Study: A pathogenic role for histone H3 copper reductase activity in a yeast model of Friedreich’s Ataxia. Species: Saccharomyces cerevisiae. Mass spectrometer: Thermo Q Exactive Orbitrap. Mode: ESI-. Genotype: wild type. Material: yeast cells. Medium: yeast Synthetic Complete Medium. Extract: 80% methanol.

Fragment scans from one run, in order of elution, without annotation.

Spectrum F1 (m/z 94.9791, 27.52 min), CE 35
#m/z  Intensität
94.9791  10000
77.9681  97
76.9685  6021
76.9485  75
75.9604  64

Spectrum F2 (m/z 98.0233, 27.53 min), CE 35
#m/z  Intensität
98.0232  10000
70.0283  419
68.9942  430
59.0124  175

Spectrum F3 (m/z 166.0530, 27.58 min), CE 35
#m/z  Intensität
166.0530  10000
80.9639  260
79.9559  3721
68.9942  158

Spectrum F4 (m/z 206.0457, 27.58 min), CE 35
#m/z  Intensität
167.0563  170
166.1191  122
166.1062  142
166.0530  10000
157.1979  119
151.1101  135
79.9558  675
69.0769  122

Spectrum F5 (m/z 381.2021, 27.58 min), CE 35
#m/z  Intensität
237.1489  161
237.1236  10000
237.0988  301
222.7426  148
193.1334  453
169.0972  242
166.0519  167
164.1550  116
131.8434  118
127.1548  146
103.1219  115
87.0438  1479
79.0033  101
70.0153  110

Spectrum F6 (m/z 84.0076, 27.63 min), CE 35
#m/z  Intensität
84.0078  10000
54.6563  6748

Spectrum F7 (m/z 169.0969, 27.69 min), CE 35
#m/z  Intensität
169.0969  10000
154.9165  115
126.0538  117
82.0283  312
81.9518  139
71.0124  723
68.0490  96
68.0126  142
66.0336  158
62.0825  80
60.0077  98
58.0415  91

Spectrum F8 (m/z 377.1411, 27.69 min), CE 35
#m/z  Intensität
166.0531  10000
165.9928  118
79.9557  391

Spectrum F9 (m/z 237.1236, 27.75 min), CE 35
#m/z  Intensität
237.1237  4749
193.1336  555
166.1109  130
166.0530  10000
79.9557  387

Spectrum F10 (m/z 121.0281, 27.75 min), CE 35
#m/z  Intensität
121.0280  10000
100.9099  586
94.9914  1272
93.0331  1469
79.9560  1113

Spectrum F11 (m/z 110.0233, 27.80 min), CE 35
#m/z  Intensität
98.3473  7568
94.5646  10000
92.9190  9844
81.3644  7954
78.0742  8198
70.8578  9497
66.7906  8892
62.3807  9570
59.5039  8452

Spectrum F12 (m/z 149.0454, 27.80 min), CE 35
#m/z  Intensität
149.0457  10000
127.1711  2705
121.0283  3091

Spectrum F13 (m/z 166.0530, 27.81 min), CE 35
#m/z  Intensität
138.0514  442
96.0623  352
82.9597  916
82.0289  392
81.9517  10000
79.9822  357
71.0128  1338

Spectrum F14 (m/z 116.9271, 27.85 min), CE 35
#m/z  Intensität
116.9270  10000
100.9243  133
99.9243  1503
99.0073  234
97.8976  84
74.0232  373
73.0280  2244
72.9682  458
72.0075  197
71.0487  75
60.9917  1021

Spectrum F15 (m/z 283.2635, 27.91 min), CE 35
#m/z  Intensität
283.3265  69
283.2635  10000
283.1985  59

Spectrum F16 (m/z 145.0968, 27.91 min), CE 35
#m/z  Intensität
145.0969  10000
128.0339  1608
127.0497  248
102.0544  3525
101.0707  657
101.0594  537
100.9844  441
90.8917  186
87.0072  470
74.9628  302
74.0232  289
68.9942  304
56.9944  1726
54.0212  181

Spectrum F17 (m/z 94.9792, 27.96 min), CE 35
#m/z  Intensität
94.9791  10000
77.9680  106
76.9685  5928

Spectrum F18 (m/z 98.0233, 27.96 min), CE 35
#m/z  Intensität
98.0233  10000
70.0283  345
68.9942  406
68.9121  84
59.0125  167

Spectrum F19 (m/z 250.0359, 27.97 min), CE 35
#m/z  Intensität
206.0454  176
166.0812  133
166.0757  186
166.0530  10000
166.0322  171
79.9559  154
78.9175  127
